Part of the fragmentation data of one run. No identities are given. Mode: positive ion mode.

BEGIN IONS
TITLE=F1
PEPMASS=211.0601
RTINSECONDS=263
83.0092 5
86.0366 4
86.0568 5
96.0389 3
98.0159 10
114.0528 6
122.0462 5
127.0310 4
136.0672 5
138.0552 4
140.9657 6
150.9603 6
154.0138 8
166.9565 4
174.9499 5
177.0674 5
211.0607 100
END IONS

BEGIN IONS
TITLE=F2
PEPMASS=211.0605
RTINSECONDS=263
81.0223 3
86.0552 19
98.0151 5
125.9302 4
129.0486 4
129.9228 2
130.9455 3
136.9604 4
138.0713 3
142.9918 5
145.8392 3
148.9491 3
150.9119 3
154.0056 4
165.0477 2
165.0715 6
166.0580 2
176.9347 3
183.0782 6
186.8799 4
199.9490 2
211.0595 100
END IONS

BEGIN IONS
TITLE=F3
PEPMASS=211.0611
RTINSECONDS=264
86.0543 21
87.0669 5
98.0192 11
114.0461 6
132.9269 4
136.0664 5
138.0753 4
139.9495 6
140.0816 5
143.9381 4
150.9298 4
154.0138 4
155.0885 2
170.8461 5
171.0524 5
175.8469 5
183.0747 26
187.0156 8
192.0254 4
196.9381 6
209.0533 6
211.0594 100
END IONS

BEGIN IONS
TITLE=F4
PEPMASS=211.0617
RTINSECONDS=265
84.9140 1
86.0552 20
87.0669 3
98.0135 2
100.9535 2
109.0279 2
116.9379 2
125.9343 5
130.9444 1
138.0699 3
139.0736 2
143.9382 5
154.0125 3
164.9384 3
165.9342 2
166.0529 3
183.0537 3
183.0750 15
194.8710 2
211.0612 100
END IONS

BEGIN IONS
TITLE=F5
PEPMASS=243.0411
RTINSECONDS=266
96.0403 19
98.9333 14
111.9578 8
130.0330 9
154.0105 8
171.0300 21
178.9323 6
181.0231 12
190.9436 9
194.7857 9
197.0185 9
197.0467 11
205.8647 12
208.9134 8
217.0456 6
219.0043 12
231.9502 15
243.0431 100
END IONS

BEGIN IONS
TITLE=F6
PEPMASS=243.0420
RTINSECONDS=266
86.0568 14
96.8929 5
110.0251 9
114.9816 7
120.0285 9
125.0162 6
148.8392 9
165.8993 10
174.9607 8
181.0165 8
181.0547 8
182.9939 6
189.8195 4
199.0140 9
211.0712 7
214.9376 6
220.9515 8
243.0409 100
END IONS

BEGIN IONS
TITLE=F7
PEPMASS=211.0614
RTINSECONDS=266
84.9167 7
86.0562 30
114.0441 16
119.9311 3
123.0666 4
128.0037 4
129.8816 3
130.9428 4
138.0589 4
138.0722 3
148.9505 7
154.0096 13
154.9786 4
156.0783 7
183.0752 17
188.9300 6
207.9358 3
211.0614 100
END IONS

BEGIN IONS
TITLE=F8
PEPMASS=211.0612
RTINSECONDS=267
84.0020 3
86.0566 16
88.9105 4
98.0186 3
100.0292 3
114.0457 4
115.9499 2
126.0270 3
129.9902 3
138.0688 2
154.0147 3
155.0911 2
168.0944 4
170.0009 5
171.0387 4
175.8916 6
178.8703 3
180.9403 4
183.0834 3
185.0971 3
186.9130 2
211.0627 100
END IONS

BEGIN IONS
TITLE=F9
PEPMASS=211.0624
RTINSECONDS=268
86.0561 10
90.8591 5
97.0566 4
98.0167 3
114.0423 7
125.9862 5
149.0542 4
154.0091 5
155.0093 4
165.0734 5
167.0170 5
167.0539 5
169.9170 2
183.0743 8
211.0606 100
END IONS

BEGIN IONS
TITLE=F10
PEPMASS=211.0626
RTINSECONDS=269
84.9918 5
86.0536 8
86.0673 4
87.0569 4
94.0241 5
98.0171 24
109.0560 6
141.0427 3
151.0137 3
154.0207 4
155.0903 6
156.0182 3
166.0516 3
166.9407 3
167.0862 3
171.0452 4
172.9389 4
183.0761 17
185.9536 4
188.9257 4
208.9810 3
211.0630 100
END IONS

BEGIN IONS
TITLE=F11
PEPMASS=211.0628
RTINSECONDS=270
86.0201 7
86.0577 31
92.0421 5
98.0172 8
114.0419 8
138.0696 4
139.0623 5
154.0126 33
178.0139 4
183.0758 17
192.9979 3
211.0621 100
END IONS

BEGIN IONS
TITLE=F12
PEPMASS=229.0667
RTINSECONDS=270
115.8706 7
126.0382 5
133.9119 7
146.9064 12
148.9995 5
163.8734 7
174.9215 8
181.0261 20
183.0784 7
227.0192 9
229.0682 100
END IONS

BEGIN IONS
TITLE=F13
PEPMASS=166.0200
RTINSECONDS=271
84.9203 81
103.0075 19
119.9923 5
120.0324 100
124.0323 23
130.9879 22
133.9778 17
138.9338 11
143.9504 10
144.9348 10
161.9442 9
166.0191 20
END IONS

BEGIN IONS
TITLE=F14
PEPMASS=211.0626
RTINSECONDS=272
76.8915 5
86.0582 11
98.0126 6
138.0708 4
139.0663 5
153.0020 4
165.0689 5
166.9094 5
183.0774 3
211.0637 100
END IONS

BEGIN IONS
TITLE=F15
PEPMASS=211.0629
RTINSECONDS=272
86.0545 24
88.9087 4
98.0200 8
138.0731 16
143.9378 6
154.0152 18
155.0113 6
163.9029 4
167.0557 7
167.0950 6
169.9285 6
183.0783 6
195.0322 20
211.0641 100
END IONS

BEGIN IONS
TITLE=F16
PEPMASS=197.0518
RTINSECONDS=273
74.8854 7
97.9486 7
99.0190 9
124.0583 5
132.0030 3
141.0819 9
152.0421 12
154.0160 13
155.0130 6
162.0063 5
169.0693 7
174.9015 6
174.9247 8
175.9093 6
179.9619 6
190.8899 5
197.0537 100
END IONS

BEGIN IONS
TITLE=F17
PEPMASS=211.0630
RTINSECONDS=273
84.0424 6
86.0580 9
98.0153 5
153.0005 5
178.8628 6
184.0732 4
187.0092 11
188.8500 4
211.0632 100
END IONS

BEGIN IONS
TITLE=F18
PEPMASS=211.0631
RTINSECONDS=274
81.9967 2
83.0117 5
86.0544 14
96.0405 5
98.0180 5
122.0379 5
141.0515 5
142.9863 5
148.9486 3
154.0127 7
183.0774 23
186.8026 3
192.0224 3
194.0408 5
211.0635 100
END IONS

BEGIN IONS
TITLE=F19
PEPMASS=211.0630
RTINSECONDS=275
86.0587 29
98.0158 8
114.0460 6
123.0660 4
127.0130 4
130.9289 3
138.0801 3
154.0114 5
155.0840 12
166.9583 3
183.0801 9
185.0879 7
211.0639 100
END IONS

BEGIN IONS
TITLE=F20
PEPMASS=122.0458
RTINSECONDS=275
79.0228 4
103.0093 8
105.0245 100
106.0298 10
106.9844 5
122.0456 20
END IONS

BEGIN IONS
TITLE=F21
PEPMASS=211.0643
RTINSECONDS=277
86.0578 12
87.0627 3
98.0157 5
99.0369 3
124.9747 5
137.9929 2
138.0663 4
149.0464 4
160.0492 7
168.0335 3
168.9121 5
183.0756 22
184.0610 3
186.9980 6
211.0646 100
END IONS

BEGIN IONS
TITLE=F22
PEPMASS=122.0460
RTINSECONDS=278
103.0083 4
105.0240 100
106.0290 10
122.0458 27
END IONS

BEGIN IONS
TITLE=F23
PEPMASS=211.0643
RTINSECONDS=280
86.0578 13
97.0589 3
99.0221 3
112.9948 2
114.0485 3
114.0783 2
125.9388 3
128.0125 3
138.0706 5
139.9474 2
144.9603 2
153.0679 3
154.0153 3
155.0185 3
155.0977 2
156.0971 3
171.9714 3
173.9285 2
183.0805 8
184.0826 2
186.9657 3
211.0641 100
END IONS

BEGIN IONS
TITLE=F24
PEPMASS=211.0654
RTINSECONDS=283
86.0523 4
95.0326 6
98.0199 10
118.9598 5
134.8897 3
136.9557 3
139.0755 8
139.9084 6
142.0243 4
152.0105 4
152.0493 5
153.0096 4
171.0505 3
173.0023 6
182.9502 3
183.0785 12
185.9550 6
205.9570 4
211.0657 100
END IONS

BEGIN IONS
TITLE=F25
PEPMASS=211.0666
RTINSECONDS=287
86.0596 20
98.0147 3
101.0117 4
114.0443 2
115.0431 5
125.0850 5
138.0729 3
152.9530 5
154.0179 4
155.0797 3
169.9447 2
180.0127 4
183.0367 3
183.0832 11
188.9356 4
193.0055 3
194.0418 3
195.0528 3
197.0458 3
211.0659 100
END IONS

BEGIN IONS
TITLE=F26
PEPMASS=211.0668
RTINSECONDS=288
86.0229 2
86.0563 13
87.0594 1
92.9782 3
94.0260 3
98.0156 4
99.9451 3
114.0475 3
149.1774 3
154.0390 2
155.0259 2
166.0623 2
167.0519 3
176.9449 3
177.9662 4
182.9483 4
183.0861 2
194.9268 2
198.0397 2
204.9161 3
211.0661 100
END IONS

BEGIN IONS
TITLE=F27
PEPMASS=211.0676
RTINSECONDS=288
86.0602 12
110.0097 2
137.0148 3
154.0163 4
168.0963 2
171.9564 2
178.9372 5
183.0838 6
185.0863 2
185.8904 2
186.8547 3
186.9957 5
211.0667 100
END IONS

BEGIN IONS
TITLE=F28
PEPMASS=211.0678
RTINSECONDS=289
86.0595 26
87.0653 4
88.0475 3
98.0215 12
113.9137 4
114.0453 6
132.9972 2
138.0798 2
142.9456 4
148.9505 3
166.9439 2
167.0466 3
168.9109 4
186.9230 2
186.9617 2
188.9328 5
193.0518 3
198.0046 2
204.9210 2
208.0491 4
208.9643 4
211.0656 100
END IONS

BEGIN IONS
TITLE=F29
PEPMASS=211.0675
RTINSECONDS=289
86.0625 13
95.0109 5
98.0289 6
110.9266 4
114.0424 5
138.0769 10
147.0624 4
154.0137 4
168.0748 4
169.9508 4
183.0813 4
185.0920 5
194.0399 5
211.0683 100
END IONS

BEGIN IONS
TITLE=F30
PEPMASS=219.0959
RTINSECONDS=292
81.0278 5
112.9494 5
115.9561 3
130.0265 11
131.9896 9
132.0471 4
135.0615 4
135.8734 4
135.9122 4
137.8679 4
143.0662 7
149.0396 4
163.0774 4
164.8568 3
175.0203 5
177.9479 5
180.8269 4
196.0573 6
200.9370 4
203.0652 8
204.0752 4
219.0961 100
END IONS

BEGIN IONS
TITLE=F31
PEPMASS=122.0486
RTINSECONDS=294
79.0183 12
103.0099 5
105.0272 100
106.0301 5
122.0509 26
END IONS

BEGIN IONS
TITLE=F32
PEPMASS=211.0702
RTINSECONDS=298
86.0604 12
88.0636 4
114.0452 4
138.0784 6
140.0904 7
148.9611 4
166.0626 5
168.0799 5
183.0827 14
211.0693 100
END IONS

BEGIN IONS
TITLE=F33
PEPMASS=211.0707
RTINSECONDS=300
84.0102 4
86.0597 20
90.9370 3
98.0171 5
98.0709 4
99.0236 3
114.0372 3
131.9231 3
154.0167 4
165.8959 2
168.9855 2
175.0532 2
181.0231 2
183.0840 8
186.9069 2
211.0705 100
END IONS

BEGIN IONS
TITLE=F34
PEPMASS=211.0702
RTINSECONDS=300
84.9212 1
86.0585 13
98.0193 2
110.9941 2
114.0463 5
129.0551 5
138.0767 5
154.0142 3
166.0651 3
166.9673 2
184.9566 3
187.0103 1
192.0322 1
193.0579 2
195.0079 2
211.0702 100
END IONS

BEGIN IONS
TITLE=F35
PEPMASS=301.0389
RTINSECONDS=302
158.9363 10
194.9469 11
196.9347 9
230.8489 8
234.9952 9
237.0908 8
243.0187 9
245.0019 8
254.9656 8
261.8778 11
277.7765 9
280.9183 12
301.0369 100
END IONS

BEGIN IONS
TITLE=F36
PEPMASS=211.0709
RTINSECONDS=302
86.0609 27
98.0175 6
119.0000 5
121.9784 4
138.0742 11
154.0198 11
155.1106 8
183.0835 5
197.0047 7
198.9205 6
211.0694 100
END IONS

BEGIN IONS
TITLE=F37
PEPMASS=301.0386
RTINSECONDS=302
139.0949 10
148.9066 12
167.0837 15
179.9418 7
180.9204 8
188.9593 12
240.0612 9
243.9854 8
244.9927 21
248.8308 9
250.8971 9
258.8244 5
260.9760 12
275.3004 14
276.7757 10
291.7359 6
298.9463 9
301.0363 100
END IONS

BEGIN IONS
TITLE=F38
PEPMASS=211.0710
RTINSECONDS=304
86.0612 21
97.9983 6
154.0173 6
156.9716 4
161.9477 3
183.0560 3
183.0860 11
194.0524 4
211.0718 100
END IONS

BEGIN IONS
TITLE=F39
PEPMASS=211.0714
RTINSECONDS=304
86.0610 6
95.0441 3
98.0203 3
99.0259 5
112.9918 4
143.9455 2
146.9409 2
154.0181 7
173.9942 4
183.0840 14
185.0934 3
187.9563 3
190.9748 4
202.9299 4
206.9804 3
211.0709 100
END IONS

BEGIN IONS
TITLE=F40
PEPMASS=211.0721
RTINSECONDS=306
86.0417 4
86.0593 24
95.0440 5
98.0174 4
120.9422 5
127.0359 6
135.0674 4
151.9867 6
165.0014 4
183.0834 21
184.0900 4
186.9595 5
191.9870 7
199.9235 7
204.9731 3
211.0696 100
END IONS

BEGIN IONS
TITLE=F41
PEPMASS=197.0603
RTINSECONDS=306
84.9256 3
98.0247 9
118.8696 4
121.0430 4
124.0662 8
143.9207 5
154.0157 6
154.9707 5
169.0730 11
169.9321 5
174.9102 5
185.9899 6
193.9810 5
197.0587 100
END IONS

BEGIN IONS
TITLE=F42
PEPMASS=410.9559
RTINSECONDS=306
116.9412 4
130.0044 6
230.9038 4
235.8854 4
244.0406 6
251.0010 5
253.8269 4
259.2553 8
270.9068 5
274.7387 4
280.3441 3
286.0226 5
302.9552 5
311.3855 7
351.9119 4
410.9549 100
END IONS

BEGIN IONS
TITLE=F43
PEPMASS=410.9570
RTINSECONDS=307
98.9447 8
144.9809 8
188.9228 4
208.7696 7
217.9626 5
220.7652 5
220.8568 7
224.9782 4
252.8049 5
267.0074 4
271.0035 6
284.9894 4
328.8387 3
334.7552 8
359.1402 6
370.8688 5
408.0150 3
409.0222 7
410.9573 100
END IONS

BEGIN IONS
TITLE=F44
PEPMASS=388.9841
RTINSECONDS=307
112.9536 11
148.9876 13
151.9689 15
181.0371 11
190.8924 10
197.0394 11
204.7668 12
208.9414 31
209.9282 15
222.9883 85
223.9900 16
224.8672 12
224.9677 100
225.9701 22
226.9579 14
229.0341 11
266.9138 12
282.9452 22
284.9133 29
298.9660 30
299.9594 16
300.0153 16
END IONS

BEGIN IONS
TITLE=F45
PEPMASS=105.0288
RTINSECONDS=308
104.0644 14
105.0050 5
105.0294 100
END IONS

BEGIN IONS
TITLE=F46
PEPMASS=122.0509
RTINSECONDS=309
79.0155 6
103.0136 9
104.9681 7
105.0083 12
105.0285 100
106.0335 5
122.0518 24
END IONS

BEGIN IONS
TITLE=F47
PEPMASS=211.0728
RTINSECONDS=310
86.0610 21
98.0197 19
98.9468 5
110.0167 4
111.9853 4
116.9433 5
138.0785 3
139.0834 3
141.0570 3
151.0489 5
153.9963 4
184.0842 4
194.0513 5
211.0721 100
END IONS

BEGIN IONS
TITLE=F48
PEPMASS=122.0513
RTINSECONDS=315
77.0048 5
79.0191 11
103.0186 3
105.0294 100
106.0307 4
115.9552 4
122.0509 11
END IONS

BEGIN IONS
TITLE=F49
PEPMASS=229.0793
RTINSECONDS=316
86.0610 10
110.0300 11
111.0392 8
130.0724 7
150.9011 6
169.0206 8
169.0375 8
181.0367 24
182.0349 6
182.9619 7
183.0888 14
186.9149 6
190.0325 11
206.9469 6
216.9790 9
229.0795 100
END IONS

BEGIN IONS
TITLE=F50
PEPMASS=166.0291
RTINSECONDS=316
84.9255 19
107.0056 8
117.0027 8
120.0372 100
121.0349 10
125.9387 7
131.0010 8
149.9655 10
161.9424 10
166.0317 35
END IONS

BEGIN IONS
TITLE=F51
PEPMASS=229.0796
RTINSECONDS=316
83.0596 8
87.0283 5
88.0387 8
118.9063 12
125.0033 6
133.9651 6
152.9361 7
165.9549 8
166.0274 9
167.0074 10
181.0368 5
183.0841 5
186.8929 5
188.9298 5
189.9568 6
211.0361 12
221.9577 8
229.0794 100
END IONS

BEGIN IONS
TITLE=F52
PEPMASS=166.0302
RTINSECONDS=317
103.0150 10
115.9582 5
120.0365 100
121.0436 10
124.0292 9
125.9435 8
137.9449 10
139.9248 9
148.0362 7
150.9676 9
166.0338 17
END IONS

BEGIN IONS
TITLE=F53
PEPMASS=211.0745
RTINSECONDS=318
84.9238 3
86.0611 15
98.0230 3
104.9927 5
122.0379 6
129.9342 4
138.0799 8
140.8819 4
154.0208 14
155.0928 4
183.0887 3
211.0752 100
END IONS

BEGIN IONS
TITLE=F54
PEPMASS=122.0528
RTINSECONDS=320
88.0888 8
103.0162 10
105.0310 100
105.1064 2
106.0329 7
107.9818 3
122.0535 30
END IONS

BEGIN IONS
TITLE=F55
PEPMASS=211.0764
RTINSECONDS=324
86.0614 15
98.0223 12
127.0424 5
148.9646 10
154.0152 3
165.0272 4
166.0645 3
168.1404 3
186.8544 3
201.8707 4
211.0753 100
END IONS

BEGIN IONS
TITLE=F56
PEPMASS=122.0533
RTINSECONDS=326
77.0028 4
103.0108 2
105.0319 100
106.0329 11
122.0522 20
END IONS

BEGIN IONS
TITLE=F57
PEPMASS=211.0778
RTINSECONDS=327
80.9144 2
84.9166 4
86.0631 13
98.0239 5
99.9478 2
109.9392 4
110.0176 3
114.0513 3
120.9969 7
130.9596 4
134.9120 3
138.0821 8
139.9427 3
153.0159 3
154.0232 5
170.9022 3
170.9391 2
179.0471 2
189.9400 2
195.0213 3
207.9149 2
211.0776 100
END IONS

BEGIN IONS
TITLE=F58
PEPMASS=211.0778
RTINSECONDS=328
86.0655 16
98.0251 18
114.0559 4
125.9419 5
138.0822 4
140.0960 3
154.0284 6
155.1048 3
166.0583 5
167.0191 4
168.9580 5
183.0916 6
193.0621 5
211.0783 100
END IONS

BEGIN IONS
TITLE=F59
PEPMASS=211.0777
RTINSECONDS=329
86.0661 18
98.0219 4
114.0525 3
127.0254 3
138.0784 8
152.9358 5
154.0249 7
155.0315 4
183.0948 3
193.0237 7
211.0772 100
END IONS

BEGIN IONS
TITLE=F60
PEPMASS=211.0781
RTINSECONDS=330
86.0646 17
98.0232 7
114.0523 5
129.9335 3
131.0384 4
132.9363 3
138.0690 4
143.9471 4
154.0268 11
162.9644 3
166.0704 6
211.0774 100
END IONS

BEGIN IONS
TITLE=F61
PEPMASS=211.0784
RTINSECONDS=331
86.0627 14
98.0223 10
136.0263 3
155.0268 3
168.0791 2
183.0914 2
190.8617 2
211.0784 100
END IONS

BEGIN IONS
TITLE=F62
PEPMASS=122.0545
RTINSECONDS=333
77.0100 6
79.0223 3
103.0160 11
105.0325 100
106.0322 6
106.8908 3
122.0552 39
END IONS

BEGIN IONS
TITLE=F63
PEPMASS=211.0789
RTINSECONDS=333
82.9122 3
86.0630 17
98.0208 4
138.0797 4
154.0243 2
155.1014 4
160.9387 4
168.0267 3
174.9473 2
175.0904 3
183.0898 4
186.9619 3
211.0795 100
END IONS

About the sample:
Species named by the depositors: Homo sapiens
Mass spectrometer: maXis
Sample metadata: medium: tryptic soy broth; strain: Campylobacter coli JV20; setting: aerobic; material: culture supernatant; method: C18 reverse phase, positive ESI, maXis Impact HD; extract: SPE, 100% methanol elution
Data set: HMP cultures full set
Keywords: bacteria, cultures, gut
